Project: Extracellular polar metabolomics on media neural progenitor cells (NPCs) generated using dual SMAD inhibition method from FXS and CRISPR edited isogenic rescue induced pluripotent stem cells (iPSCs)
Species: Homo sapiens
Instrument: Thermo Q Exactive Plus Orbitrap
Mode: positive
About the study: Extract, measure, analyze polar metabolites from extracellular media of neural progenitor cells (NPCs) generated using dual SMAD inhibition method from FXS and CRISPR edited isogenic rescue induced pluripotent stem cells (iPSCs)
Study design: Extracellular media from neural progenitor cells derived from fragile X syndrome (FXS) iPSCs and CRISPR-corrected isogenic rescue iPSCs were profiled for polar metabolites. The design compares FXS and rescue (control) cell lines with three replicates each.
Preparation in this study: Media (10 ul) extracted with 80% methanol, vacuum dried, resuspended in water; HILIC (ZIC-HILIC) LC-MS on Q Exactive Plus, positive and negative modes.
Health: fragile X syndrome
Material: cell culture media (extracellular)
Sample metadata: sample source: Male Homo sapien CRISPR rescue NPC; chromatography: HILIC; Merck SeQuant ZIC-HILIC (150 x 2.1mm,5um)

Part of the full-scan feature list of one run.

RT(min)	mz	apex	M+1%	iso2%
0.19	178.133	8.4e4	-	-
0.19	136.067	7.2e4	-	-
0.19	113.091	5.0e4	-	-
0.19	225.087	4.7e4	-	-
0.19	217.097	4.5e4	-	-
0.22	228.123	3.8e4	-	-
0.22	221.017	3.5e4	-	-
0.24	71.061	6.2e4	-	-
0.24	174.103	4.2e4	-	-
0.24	217.119	3.8e4	-	-
0.29	365.105	7.0e4	-	-
0.29	85.040	5.4e4	-	-
0.29	174.112	5.0e4	-	-
0.29	129.139	4.1e4	-	-
0.29	156.065	3.9e4	-	-
0.34	181.108	5.3e4	-	-
0.34	279.059	4.8e4	-	-
0.34	629.314	3.8e4	-	-
0.34	208.083	3.6e4	-	-
0.36	178.132	5.7e4	-	-
0.36	228.134	5.6e4	-	-
0.36	452.880	4.8e4	-	-
0.36	192.065	4.6e4	-	-
0.36	191.093	4.5e4	-	-
0.36	339.312	3.9e4	-	-
0.39	278.065	6.3e4	-	-
0.39	100.040	4.7e4	-	-
0.39	199.083	4.4e4	-	-
0.39	128.107	4.0e4	-	-
0.41	497.235	5.2e4	-	-
0.41	144.927	3.3e4	-	-
0.43	184.144	5.4e4	-	-
0.43	277.095	5.3e4	-	-
0.43	233.078	5.3e4	-	-
0.43	172.169	4.2e4	-	-
0.46	136.067	7.0e4	-	-
0.46	154.050	6.6e4	-	-
0.46	189.066	5.4e4	-	-
0.46	157.045	5.2e4	-	-
0.46	178.129	5.2e4	-	-
0.48	409.271	4.5e4	-	-
0.48	112.112	4.0e4	-	-
0.53	444.123	6.9e4	-	-
0.53	97.040	5.7e4	-	-
0.53	221.017	4.8e4	-	-
0.55	222.123	4.4e4	-	-
0.58	136.056	6.1e4	-	-
0.60	178.131	9.4e4	-	-
0.60	452.880	5.4e4	-	-
0.60	165.077	4.7e4	-	-
0.60	172.133	4.6e4	-	-
0.63	409.183	7.3e4	-	-
0.65	161.128	5.2e4	-	-
0.65	375.937	5.0e4	-	-
0.68	248.113	5.2e4	-	-
0.68	196.096	4.8e4	-	-
0.68	176.070	4.3e4	-	-
0.68	235.080	3.8e4	-	-
0.70	206.081	6.3e4	-	-
0.70	123.067	6.1e4	-	-
0.70	204.066	5.0e4	-	-
0.70	241.101	4.3e4	-	-
0.72	237.123	4.8e4	-	-
0.72	369.428	4.3e4	-	-
0.72	284.196	3.9e4	-	-
0.75	240.109	9.2e4	-	-
0.75	225.087	6.1e4	-	-
0.75	163.050	5.4e4	-	-
0.75	241.118	5.2e4	-	-
0.75	131.156	4.9e4	-	-
0.75	497.235	4.6e4	-	-
0.75	129.055	4.4e4	-	-
0.75	186.112	4.4e4	-	-
0.75	173.071	4.1e4	-	-
0.77	432.280	7.6e4	-	-
0.77	353.145	7.1e4	-	-
0.77	146.117	6.5e4	-	-
0.77	283.175	6.2e4	-	-
0.77	304.299	6.2e4	-	-
0.80	118.082	1.3e5	-	-
0.80	178.116	6.3e4	-	-
0.80	244.082	5.5e4	-	-
0.80	144.138	5.2e4	-	-
0.80	277.105	5.0e4	-	-
0.80	191.092	4.4e4	-	-
0.80	428.275	3.8e4	-	-
0.80	268.089	3.6e4	-	-
0.82	198.112	4.4e4	-	-
0.82	140.034	4.4e4	-	-
0.84	365.157	7.9e4	-	-
0.84	321.131	7.4e4	-	-
0.84	453.209	7.2e4	-	-
0.84	128.090	6.7e4	-	-
0.84	585.288	5.7e4	-	-
0.84	224.103	5.0e4	-	-
0.84	282.119	4.9e4	-	-
0.84	186.221	4.4e4	-	-
0.84	134.117	4.0e4	-	-
0.87	97.029	6.8e4	-	-
0.87	228.134	5.5e4	-	-
0.87	277.094	4.9e4	-	-
0.87	131.165	4.5e4	-	-
0.87	240.113	4.2e4	-	-
0.89	156.065	5.3e4	-	-
0.89	117.066	4.9e4	-	-
0.92	230.102	6.4e4	-	-
0.92	164.070	5.8e4	-	-
0.92	112.112	4.9e4	-	-
0.92	163.133	4.1e4	-	-
0.94	192.175	1.5e5	-	-
0.94	192.088	5.6e4	-	-
0.94	196.097	3.6e4	-	-
0.96	140.070	1.4e5	-	-
0.96	118.082	1.1e5	-	-
0.96	178.132	1.0e5	-	-
0.96	348.070	5.9e4	-	-
0.96	160.076	5.8e4	-	-
0.96	192.009	5.2e4	-	-
0.96	83.050	3.8e4	-	-
0.96	123.078	3.8e4	-	-
0.99	91.055	3.0e5	-	-
0.99	208.022	9.5e4	-	-
0.99	395.186	4.8e4	-	-
0.99	97.040	4.8e4	-	-
0.99	300.201	4.4e4	-	-
1.01	191.092	5.0e4	-	-
1.01	180.076	3.8e4	-	-
1.04	136.067	6.8e4	-	-
1.04	233.043	6.3e4	-	-
1.04	193.154	5.0e4	-	-
1.06	178.129	7.8e4	-	-
1.06	124.052	5.7e4	-	-
1.06	132.056	5.1e4	-	-
1.06	175.119	5.1e4	-	-
1.06	141.051	5.0e4	-	-
1.08	209.128	5.9e4	-	-
1.08	222.149	5.3e4	-	-
1.11	182.190	4.0e4	-	-
1.16	122.086	5.8e4	-	-
1.16	209.013	5.2e4	-	-
1.16	174.102	4.7e4	-	-
1.16	248.113	4.3e4	-	-
1.18	136.067	7.2e4	-	-
1.18	87.044	4.7e4	-	-
1.18	89.060	4.7e4	-	-
1.18	259.190	4.3e4	-	-
1.20	171.138	6.9e4	-	-
1.20	195.076	6.1e4	-	-
1.20	129.139	6.0e4	-	-
1.20	585.288	5.6e4	-	-
1.20	161.128	5.6e4	-	-
1.20	128.107	4.5e4	-	-
1.20	134.118	3.7e4	-	-
1.23	130.097	9.3e4	-	-
1.23	207.113	5.7e4	-	-
1.23	444.123	5.5e4	-	-
1.23	174.076	5.5e4	-	-
1.23	156.065	5.3e4	-	-
1.23	541.261	4.8e4	-	-
1.23	277.094	4.5e4	-	-
1.23	203.183	4.2e4	-	-
1.23	111.067	3.6e4	-	-
1.25	137.071	2.5e5	-	-
1.25	168.066	1.2e5	-	-
1.25	71.061	6.7e4	-	-
1.25	150.091	5.0e4	-	-
1.25	215.139	4.9e4	-	-
1.25	497.235	4.7e4	-	-
1.25	237.123	4.0e4	-	-
1.28	150.077	2.7e5	-	-
1.28	118.083	1.0e5	-	-
1.28	150.055	6.2e4	-	-
1.28	113.090	5.7e4	-	-
1.28	113.060	5.2e4	-	-
1.28	163.050	4.6e4	-	-
1.28	280.983	4.4e4	-	-
1.28	428.275	4.2e4	-	-
1.28	135.066	3.7e4	-	-
1.30	140.070	1.3e5	-	-
1.30	339.373	6.9e4	-	-
1.30	184.097	5.8e4	-	-
1.30	174.112	5.6e4	-	-
1.30	319.072	5.5e4	-	-
1.30	132.056	5.5e4	-	-
1.30	365.105	5.3e4	-	-
1.30	315.017	5.1e4	-	-
1.30	245.113	4.1e4	-	-
1.32	337.296	7.7e4	-	-
1.32	461.181	7.5e4	-	-
1.32	147.076	5.7e4	-	-
1.32	452.880	5.2e4	-	-
1.32	184.144	4.5e4	-	-
1.32	300.201	3.9e4	-	-
1.32	304.299	3.6e4	-	-
1.35	176.082	6.6e4	-	-
1.37	186.076	6.4e4	-	-
1.37	244.083	4.9e4	-	-
1.40	222.123	5.6e4	-	-
1.42	240.113	5.9e4	-	-
1.42	259.190	5.5e4	-	-
